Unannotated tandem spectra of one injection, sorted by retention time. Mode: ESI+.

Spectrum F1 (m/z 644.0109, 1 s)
562.014 (66), 582.016 (117), 602.021 (573), 603.039 (82), 622.021 (75), 644.014 (999)

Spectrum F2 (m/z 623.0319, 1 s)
269.937 (46), 287.948 (62), 289.944 (67), 329.959 (42), 331.954 (104), 351.960 (74), 352.945 (37), 353.954 (37), 393.970 (217), 395.965 (46), 413.977 (134), 415.973 (129), 455.987 (199), 457.984 (63), 475.994 (237), 477.990 (390), 478.986 (37), 540.005 (984), 541.007 (119), 558.017 (351), 623.031 (999)

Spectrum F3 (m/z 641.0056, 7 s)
582.012 (102), 602.020 (999), 603.028 (123), 637.979 (91)

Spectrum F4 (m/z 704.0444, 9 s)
352.862 (37), 540.002 (37), 592.060 (42), 602.026 (144), 603.021 (65), 644.012 (999), 645.009 (130), 685.974 (51)

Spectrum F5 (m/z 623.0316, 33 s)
269.937 (41), 287.947 (37), 289.943 (58), 290.928 (36), 331.954 (105), 333.952 (37), 351.959 (79), 353.955 (51), 373.963 (44), 393.971 (216), 413.978 (141), 415.974 (156), 455.989 (199), 457.984 (52), 475.994 (239), 477.989 (372), 478.986 (50), 540.007 (999), 541.007 (119), 558.017 (340), 623.032 (946)

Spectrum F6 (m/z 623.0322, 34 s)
269.937 (56), 287.949 (41), 289.943 (68), 290.927 (40), 291.940 (36), 331.955 (115), 333.949 (41), 351.960 (74), 353.955 (50), 391.975 (38), 393.971 (200), 395.964 (43), 413.977 (141), 415.972 (139), 455.988 (190), 457.980 (61), 475.993 (228), 477.990 (366), 478.989 (45), 540.006 (999), 541.009 (113), 558.016 (361), 559.018 (45), 623.033 (968)

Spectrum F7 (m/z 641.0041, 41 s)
553.383 (176), 602.027 (999), 603.014 (276), 622.047 (186)

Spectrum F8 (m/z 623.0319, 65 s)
287.948 (41), 289.943 (46), 329.957 (40), 331.954 (108), 333.950 (40), 351.960 (74), 353.955 (42), 373.967 (37), 393.970 (195), 395.966 (52), 413.977 (116), 415.972 (125), 455.988 (179), 457.983 (54), 475.994 (204), 477.989 (370), 478.992 (40), 540.006 (961), 541.008 (114), 558.017 (286), 623.033 (999)

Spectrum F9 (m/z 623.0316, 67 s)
269.937 (43), 287.947 (47), 289.942 (53), 290.926 (39), 329.960 (48), 331.953 (112), 351.960 (81), 393.970 (219), 413.976 (134), 415.972 (132), 455.987 (193), 457.981 (57), 475.994 (207), 477.989 (345), 540.006 (948), 541.008 (115), 558.017 (296), 559.016 (42), 623.032 (999)

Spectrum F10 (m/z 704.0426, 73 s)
582.000 (44), 602.026 (81), 603.031 (59), 622.032 (43), 644.015 (999), 645.010 (113)

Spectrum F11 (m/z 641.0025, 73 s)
602.024 (999)

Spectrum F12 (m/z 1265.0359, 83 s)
217.073 (49), 622.029 (117), 644.012 (999), 645.013 (164)

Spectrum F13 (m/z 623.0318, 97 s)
287.947 (40), 289.944 (65), 291.939 (46), 331.954 (105), 351.959 (97), 353.955 (41), 373.965 (44), 393.971 (209), 413.978 (129), 415.972 (129), 455.987 (182), 457.982 (56), 475.994 (249), 477.989 (354), 478.990 (38), 540.006 (999), 541.009 (111), 558.017 (294), 559.018 (37), 623.032 (977)

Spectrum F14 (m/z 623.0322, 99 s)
287.947 (36), 289.943 (63), 290.929 (38), 331.953 (92), 351.960 (58), 352.951 (37), 393.971 (188), 395.968 (37), 413.978 (127), 415.973 (112), 455.989 (184), 457.984 (48), 475.994 (207), 477.989 (344), 478.988 (43), 540.006 (999), 541.008 (116), 558.017 (326), 623.032 (990)

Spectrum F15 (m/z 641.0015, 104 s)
309.075 (144), 602.019 (999), 603.017 (136), 604.035 (150)

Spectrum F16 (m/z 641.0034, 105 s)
393.966 (192), 602.018 (999), 603.030 (285), 622.036 (296)

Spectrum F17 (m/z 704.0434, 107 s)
602.036 (193), 644.012 (999), 645.016 (137), 646.028 (58), 685.973 (79)

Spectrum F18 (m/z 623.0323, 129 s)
289.942 (55), 331.954 (92), 333.950 (38), 351.961 (62), 353.954 (49), 393.971 (194), 395.967 (43), 413.976 (116), 415.974 (114), 455.988 (162), 457.984 (55), 475.995 (212), 477.989 (356), 478.986 (46), 540.006 (972), 541.009 (105), 558.017 (292), 559.022 (38), 623.032 (999)

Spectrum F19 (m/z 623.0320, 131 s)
289.943 (56), 291.938 (39), 331.953 (109), 351.960 (88), 353.954 (51), 393.971 (188), 395.967 (41), 413.976 (118), 415.973 (114), 455.987 (188), 457.985 (62), 475.994 (202), 477.989 (350), 478.987 (45), 540.006 (895), 541.008 (110), 558.016 (301), 623.032 (999)

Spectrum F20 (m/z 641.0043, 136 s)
221.977 (105), 539.634 (107), 582.032 (112), 602.023 (999), 603.026 (168)

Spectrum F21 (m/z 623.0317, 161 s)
289.945 (62), 290.928 (44), 291.938 (44), 309.950 (38), 331.954 (100), 351.960 (78), 353.956 (45), 373.967 (41), 393.971 (207), 395.968 (37), 413.977 (132), 415.972 (126), 455.987 (189), 457.982 (63), 475.993 (236), 477.989 (386), 478.992 (44), 540.006 (962), 541.008 (121), 558.017 (300), 559.021 (41), 623.032 (999)

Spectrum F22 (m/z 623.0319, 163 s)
287.948 (39), 289.942 (74), 329.957 (39), 331.953 (82), 351.961 (78), 353.956 (37), 393.971 (200), 413.977 (125), 415.972 (130), 455.988 (193), 457.985 (53), 475.994 (205), 477.990 (331), 478.986 (42), 540.007 (984), 541.008 (111), 558.017 (279), 559.021 (43), 623.032 (999)

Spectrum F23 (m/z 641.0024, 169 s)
129.103 (179), 173.090 (162), 217.033 (162), 331.221 (210), 340.240 (172), 342.118 (201), 463.012 (162), 474.152 (196), 600.322 (179), 602.023 (999), 603.022 (467)

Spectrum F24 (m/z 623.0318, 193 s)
287.948 (42), 289.943 (55), 290.925 (38), 291.938 (39), 329.959 (39), 331.955 (105), 351.960 (83), 353.955 (42), 373.965 (45), 393.969 (212), 395.965 (39), 413.976 (148), 415.972 (131), 455.988 (187), 457.984 (53), 475.993 (211), 477.989 (347), 478.991 (52), 540.006 (999), 541.008 (103), 558.016 (318), 623.032 (940)

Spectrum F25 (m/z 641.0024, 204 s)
99.075 (195), 343.913 (203), 368.140 (197), 391.084 (215), 473.063 (197), 505.074 (195), 533.794 (197), 602.023 (999), 603.034 (264), 619.964 (261), 622.034 (226), 641.007 (296)

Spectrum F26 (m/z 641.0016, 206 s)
187.115 (188), 213.177 (148), 225.162 (174), 227.008 (136), 279.889 (148), 312.085 (140), 393.962 (162), 423.053 (138), 498.178 (136), 548.994 (156), 602.017 (999), 603.018 (170), 638.332 (158), 639.338 (136)

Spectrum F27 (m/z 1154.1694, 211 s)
167.046 (52), 355.226 (101), 622.028 (86), 623.041 (55), 644.012 (999), 644.999 (125), 645.025 (142), 648.204 (50), 659.967 (52), 674.695 (49)

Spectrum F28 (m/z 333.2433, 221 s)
119.085 (26), 159.118 (34), 161.133 (34), 171.104 (28), 173.134 (26), 186.089 (34), 195.096 (32), 197.071 (39), 198.076 (51), 199.089 (41), 209.108 (53), 210.091 (28), 212.098 (114), 213.103 (95), 214.104 (61), 215.175 (29), 224.075 (27), 225.071 (38), 225.171 (26), 226.074 (293), 227.078 (63), 227.116 (73), 228.122 (53), 229.097 (124), 239.083 (26), 240.093 (100), 241.097 (999), 242.101 (190), 243.107 (30), 255.115 (218), 256.115 (35), 283.105 (334), 284.113 (47), 285.119 (29), 297.220 (28), 331.211 (45)

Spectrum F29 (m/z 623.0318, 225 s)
269.937 (39), 289.942 (65), 290.928 (37), 329.958 (38), 331.954 (114), 333.948 (36), 351.960 (86), 353.957 (45), 373.963 (39), 393.970 (194), 395.966 (36), 413.975 (116), 415.972 (140), 455.987 (196), 457.982 (55), 475.993 (222), 477.989 (365), 478.987 (46), 540.006 (975), 541.008 (109), 558.017 (354), 559.022 (37), 623.032 (999)

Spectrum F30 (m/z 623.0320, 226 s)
287.947 (42), 289.944 (78), 291.939 (45), 331.953 (108), 351.960 (82), 353.956 (41), 373.965 (36), 393.970 (224), 395.967 (42), 413.977 (142), 415.974 (140), 455.986 (184), 457.984 (50), 475.995 (221), 477.990 (359), 478.988 (43), 540.006 (972), 541.011 (104), 558.017 (333), 559.018 (44), 623.032 (999)

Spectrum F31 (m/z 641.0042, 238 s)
105.034 (219), 148.011 (207), 192.008 (207), 213.965 (225), 229.157 (250), 269.026 (228), 270.868 (250), 284.254 (216), 402.200 (271), 494.223 (219), 501.219 (302), 517.998 (219), 550.213 (210), 602.019 (999), 603.029 (345)

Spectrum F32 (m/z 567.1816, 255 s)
227.179 (49), 253.199 (39), 309.133 (27), 326.133 (34), 347.164 (35), 351.135 (36), 365.185 (30), 369.150 (103), 370.157 (40), 375.158 (36), 387.158 (164), 388.168 (40), 405.170 (81), 406.166 (27), 413.302 (28), 423.181 (50), 428.187 (208), 429.196 (46), 431.317 (75), 432.322 (32), 444.205 (38), 445.201 (48), 446.199 (826), 447.204 (185), 448.207 (47), 462.210 (48), 463.224 (31), 464.210 (999), 465.209 (298), 466.209 (78), 467.121 (37), 483.190 (29), 487.236 (40), 505.173 (29), 516.195 (111), 534.195 (67)

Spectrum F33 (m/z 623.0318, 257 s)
269.937 (49), 287.949 (39), 289.943 (61), 290.927 (37), 291.938 (47), 329.957 (49), 331.954 (118), 333.950 (44), 351.960 (96), 353.955 (45), 373.964 (39), 393.970 (228), 395.965 (39), 413.978 (144), 415.973 (123), 455.988 (211), 457.982 (70), 475.994 (223), 477.989 (390), 478.990 (50), 540.006 (988), 541.008 (106), 558.016 (337), 559.021 (38), 623.033 (999)

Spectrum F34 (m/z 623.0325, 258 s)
269.937 (37), 287.947 (40), 289.944 (71), 290.926 (46), 331.954 (104), 351.960 (85), 353.956 (45), 373.964 (40), 393.970 (212), 413.977 (146), 415.972 (137), 455.987 (193), 457.985 (52), 475.994 (226), 477.990 (377), 478.989 (47), 540.005 (982), 541.008 (124), 558.016 (342), 623.032 (999)

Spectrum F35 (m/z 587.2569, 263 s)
117.946 (64), 157.109 (48), 199.147 (75), 208.958 (55), 216.968 (48), 234.045 (61), 236.113 (49), 248.971 (48), 288.998 (66), 329.102 (63), 349.300 (50), 408.102 (49), 413.232 (50), 441.338 (50), 455.984 (50), 475.990 (53), 487.085 (49), 488.182 (56), 491.345 (85), 500.201 (48), 509.349 (69), 539.235 (53), 558.017 (307), 569.253 (155), 587.259 (999)

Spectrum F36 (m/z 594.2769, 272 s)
119.087 (100), 147.118 (50), 148.003 (212), 157.003 (50), 157.103 (56), 191.184 (55), 201.128 (50), 211.947 (50), 213.171 (66), 274.105 (55), 288.071 (48), 289.174 (55), 377.295 (81), 389.282 (94), 415.249 (53), 431.211 (61), 472.020 (65), 516.182 (73), 519.240 (82), 520.311 (56), 540.277 (170), 542.291 (210), 543.273 (72), 560.290 (65), 576.261 (58), 576.302 (60), 579.312 (67), 594.275 (999)

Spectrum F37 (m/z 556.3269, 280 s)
126.020 (72), 145.103 (51), 148.118 (39), 159.117 (55), 187.150 (86), 201.155 (46), 211.151 (46), 213.168 (64), 240.181 (47), 250.114 (46), 255.212 (52), 269.231 (41), 272.210 (61), 377.161 (41), 379.302 (55), 439.324 (76), 455.307 (87), 456.308 (40), 457.329 (279), 458.323 (63), 473.315 (124), 474.324 (56), 475.340 (999), 476.342 (333), 477.344 (54), 493.347 (51), 504.276 (39), 504.310 (60), 518.200 (385), 519.210 (206), 520.198 (111), 520.310 (38), 536.212 (154), 538.250 (96), 539.246 (64), 554.221 (41)

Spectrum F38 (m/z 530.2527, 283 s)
130.053 (46), 139.020 (44), 145.061 (176), 145.101 (46), 147.119 (68), 151.021 (64), 155.143 (47), 159.118 (88), 171.118 (69), 199.146 (74), 211.069 (54), 213.165 (100), 215.179 (52), 222.185 (206), 223.171 (46), 225.159 (44), 227.180 (55), 239.147 (46), 241.197 (52), 253.195 (101), 255.212 (81), 263.147 (175), 280.174 (144), 281.225 (74), 298.182 (63), 308.168 (310), 309.167 (47), 315.170 (45), 363.305 (104), 381.315 (527), 382.320 (47), 399.327 (999), 400.328 (131), 417.335 (166), 461.267 (49), 479.281 (115)

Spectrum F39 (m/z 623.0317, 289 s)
287.947 (39), 289.943 (54), 290.928 (40), 329.956 (52), 331.954 (92), 333.951 (39), 351.961 (82), 353.958 (45), 393.970 (203), 395.966 (41), 413.976 (138), 415.972 (142), 455.986 (179), 457.985 (64), 475.993 (234), 477.989 (392), 478.985 (44), 540.006 (999), 541.009 (97), 558.017 (347), 623.031 (951)

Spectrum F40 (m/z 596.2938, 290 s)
148.003 (91), 175.145 (17), 200.152 (20), 324.938 (17), 396.098 (18), 455.307 (18), 493.047 (16), 500.288 (19), 526.295 (65), 527.297 (41), 528.303 (28), 542.232 (21), 544.309 (36), 558.245 (24), 559.230 (16), 560.221 (24), 562.314 (33), 573.282 (20), 575.247 (27), 576.253 (24), 577.245 (22), 578.274 (95), 579.280 (38), 580.290 (27), 590.233 (17), 594.268 (35), 596.291 (999)

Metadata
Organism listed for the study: Chordata
Acquired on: maXis
Run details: extract: methanol (100%); method: C18 reverse phase, ESI positive, maXis Impact HD; animal group: reptile; health: no disease reported; material: feces (bile acid extract)
Project: TEST Bile Acids
Repository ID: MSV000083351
